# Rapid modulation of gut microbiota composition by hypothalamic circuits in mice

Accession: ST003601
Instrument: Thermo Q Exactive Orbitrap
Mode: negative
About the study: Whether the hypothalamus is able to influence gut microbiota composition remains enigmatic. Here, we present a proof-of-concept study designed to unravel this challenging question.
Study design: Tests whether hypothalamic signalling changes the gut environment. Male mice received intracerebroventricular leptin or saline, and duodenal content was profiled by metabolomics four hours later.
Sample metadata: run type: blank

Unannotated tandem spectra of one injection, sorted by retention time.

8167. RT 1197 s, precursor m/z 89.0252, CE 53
63.036   27, 71.014   54, 84.065   26, 84.101   28, 89.025   1000

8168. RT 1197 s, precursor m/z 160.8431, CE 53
80.927   29, 91.992   61, 127.921   28, 160.843   1000

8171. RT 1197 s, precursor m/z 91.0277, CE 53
59.594   641, 68.322   800, 70.885   1000

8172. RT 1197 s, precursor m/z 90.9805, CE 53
51.221   853, 55.355   1000, 56.743   882, 57.591   976, 63.313   953, 63.759   964

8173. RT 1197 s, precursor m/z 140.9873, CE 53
58.494   406, 64.682   392, 65.115   420, 73.626   444, 75.443   437, 76.257   427, 83.799   396, 91.990   1000, 97.984   510

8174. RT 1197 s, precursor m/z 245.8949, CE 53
61.988   1000, 68.996   23, 91.990   43, 114.848   21, 168.799   21, 206.762   26

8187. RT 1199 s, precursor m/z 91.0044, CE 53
56.204   1000

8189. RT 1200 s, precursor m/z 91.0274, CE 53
52.345   831, 62.336   842, 74.395   982, 76.272   920, 80.977   1000

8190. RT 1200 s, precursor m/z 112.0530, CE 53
91.989   138, 91.994   184, 112.053   1000

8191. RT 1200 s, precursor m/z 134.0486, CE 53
57.952   311, 58.908   348, 65.970   274, 91.991   609, 107.037   488, 112.017   312, 121.071   341, 134.049   1000

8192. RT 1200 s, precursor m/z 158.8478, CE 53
67.063   587, 91.990   1000, 96.894   515, 158.848   863

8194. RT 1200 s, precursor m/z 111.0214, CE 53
54.145   532, 58.281   458, 62.132   573, 62.646   578, 91.991   1000, 111.022   779

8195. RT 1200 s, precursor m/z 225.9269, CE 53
61.988   1000, 63.103   107, 123.610   126, 161.554   95, 202.440   97, 220.648   113

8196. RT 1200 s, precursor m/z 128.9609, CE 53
55.553   176, 74.206   192, 75.125   206, 81.248   229, 84.944   1000, 91.992   204, 93.461   205, 103.551   242, 123.888   253

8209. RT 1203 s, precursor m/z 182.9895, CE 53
68.996   1000, 112.987   243

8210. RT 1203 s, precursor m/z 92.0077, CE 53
50.172   752, 53.024   803, 53.777   893, 58.517   825, 68.361   909, 71.320   864, 85.229   1000

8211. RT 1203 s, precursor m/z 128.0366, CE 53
55.152   68, 63.637   61, 65.796   59, 66.514   64, 80.299   64, 83.456   67, 91.989   98, 91.993   150, 119.742   62, 128.037   1000

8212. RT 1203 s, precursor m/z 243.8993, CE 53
61.988   1000, 90.399   59, 93.192   55, 93.765   57, 131.486   59, 182.138   72

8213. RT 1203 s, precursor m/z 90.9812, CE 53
50.322   772, 50.929   769, 80.865   979, 88.954   1000

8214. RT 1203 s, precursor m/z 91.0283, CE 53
59.393   888, 61.228   827, 70.191   1000

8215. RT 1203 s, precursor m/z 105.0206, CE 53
52.903   82, 56.194   78, 59.014   1000, 86.200   109, 89.808   100, 91.992   167

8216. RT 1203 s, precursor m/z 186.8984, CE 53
61.988   1000, 67.905   65, 78.012   63, 80.875   77, 82.955   72, 91.992   118, 122.896   563, 135.161   71, 162.995   83, 186.899   88

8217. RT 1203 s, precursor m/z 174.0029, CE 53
55.345   71, 61.988   1000, 67.543   97, 74.414   85, 91.991   151, 142.106   95

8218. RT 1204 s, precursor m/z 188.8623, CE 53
61.988   1000, 91.991   211, 124.892   217, 142.869   362, 160.881   241

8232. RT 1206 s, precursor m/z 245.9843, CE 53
61.988   1000

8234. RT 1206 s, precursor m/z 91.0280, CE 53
50.999   886, 67.900   924, 68.970   896, 69.440   969, 71.540   854, 78.380   1000

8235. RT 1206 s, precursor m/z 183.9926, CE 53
51.072   75, 61.988   133, 68.996   1000, 69.999   510, 113.990   177, 126.098   99, 145.017   107

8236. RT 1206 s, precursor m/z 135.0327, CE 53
53.073   97, 65.015   452, 89.026   383, 91.993   166, 92.026   947, 135.033   1000

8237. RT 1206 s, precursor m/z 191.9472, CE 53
61.988   1000, 91.991   89, 132.830   38, 145.864   284, 163.874   185

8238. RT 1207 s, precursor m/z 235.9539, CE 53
52.836   77, 54.919   95, 61.988   1000, 64.256   105, 96.357   98, 106.573   114, 114.480   79, 162.828   99

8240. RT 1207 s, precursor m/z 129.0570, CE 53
51.857   256, 55.869   267, 58.309   297, 63.058   266, 66.529   290, 67.169   251, 84.944   1000, 91.992   267, 122.701   282

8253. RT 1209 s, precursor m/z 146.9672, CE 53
61.988   1000

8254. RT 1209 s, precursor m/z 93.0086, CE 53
58.745   933, 79.260   1000

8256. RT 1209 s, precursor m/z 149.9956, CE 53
62.008   663, 66.037   583, 69.946   532, 91.988   695, 91.993   1000, 100.087   647

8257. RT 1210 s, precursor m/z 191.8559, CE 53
61.988   1000, 91.990   67, 97.935   35, 108.888   40, 145.864   200, 163.874   170, 169.019   42, 181.163   43

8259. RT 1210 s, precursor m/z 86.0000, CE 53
78.599   460, 86.000   1000

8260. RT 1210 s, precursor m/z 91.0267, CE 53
86.711   1000

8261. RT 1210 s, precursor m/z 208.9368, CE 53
55.312   84, 55.483   71, 59.128   83, 61.988   1000, 64.067   83, 66.405   87, 69.497   93, 75.430   96, 80.566   86, 103.795   100

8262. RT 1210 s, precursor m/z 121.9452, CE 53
61.988   1000, 65.245   188, 91.402   196, 94.031   387

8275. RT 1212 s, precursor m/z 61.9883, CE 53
61.988   1000

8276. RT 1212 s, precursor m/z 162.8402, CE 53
61.988   250, 63.001   48, 80.891   52, 91.990   71, 162.840   1000

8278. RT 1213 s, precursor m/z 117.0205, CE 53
73.030   1000, 96.870   178, 99.927   279, 117.020   327

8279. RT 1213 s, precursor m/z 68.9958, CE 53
55.762   1000, 56.249   759, 62.772   965, 63.761   846, 63.831   909

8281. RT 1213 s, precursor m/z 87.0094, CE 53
50.001   927, 51.556   995, 52.582   1000, 53.651   913, 56.146   802, 56.151   871, 80.767   970

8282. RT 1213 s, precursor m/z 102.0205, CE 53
62.506   836, 66.387   738, 81.951   773, 91.992   1000

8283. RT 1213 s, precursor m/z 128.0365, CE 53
50.034   271, 61.928   276, 74.929   330, 84.944   1000

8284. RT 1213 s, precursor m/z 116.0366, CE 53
54.459   857, 90.618   948, 91.021   1000

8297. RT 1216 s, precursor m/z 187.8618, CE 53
61.988   1000, 62.055   24, 64.938   24, 141.869   729, 159.880   371, 187.862   46

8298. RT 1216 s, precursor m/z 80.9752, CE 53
65.952   1000

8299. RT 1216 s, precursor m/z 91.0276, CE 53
50.185   1000, 57.365   978

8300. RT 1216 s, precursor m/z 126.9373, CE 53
51.410   145, 51.437   154, 60.618   151, 82.947   1000, 86.552   185, 91.991   196

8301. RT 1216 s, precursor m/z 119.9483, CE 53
50.529   64, 57.317   74, 58.353   57, 59.817   73, 61.151   69, 61.988   1000, 62.519   67, 66.921   63, 68.211   75

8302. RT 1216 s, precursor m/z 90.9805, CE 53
54.243   907, 56.001   798, 56.220   950, 59.985   1000, 85.795   917

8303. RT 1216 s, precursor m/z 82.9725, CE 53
51.593   716, 65.899   1000

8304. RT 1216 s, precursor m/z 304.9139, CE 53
52.995   292, 76.102   323, 91.991   721, 101.056   394, 106.950   349, 114.153   365, 118.968   1000, 122.912   373, 146.962   566

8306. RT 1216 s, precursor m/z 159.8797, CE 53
61.988   1000, 71.126   263, 101.662   356, 118.488   329, 129.319   321, 136.973   266, 141.869   341

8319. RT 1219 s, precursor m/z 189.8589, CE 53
61.988   1000, 84.948   48, 103.969   47, 137.982   55, 143.866   507, 145.836   57, 161.877   407, 167.889   50, 189.860   68

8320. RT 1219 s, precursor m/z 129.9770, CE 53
61.988   1000, 71.602   41

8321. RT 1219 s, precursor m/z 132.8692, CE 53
68.996   736, 69.039   159, 91.992   274, 109.139   180, 116.880   168, 132.869   1000

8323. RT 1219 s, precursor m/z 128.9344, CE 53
60.924   234, 63.859   248, 69.243   270, 76.751   337, 84.944   1000, 92.229   283
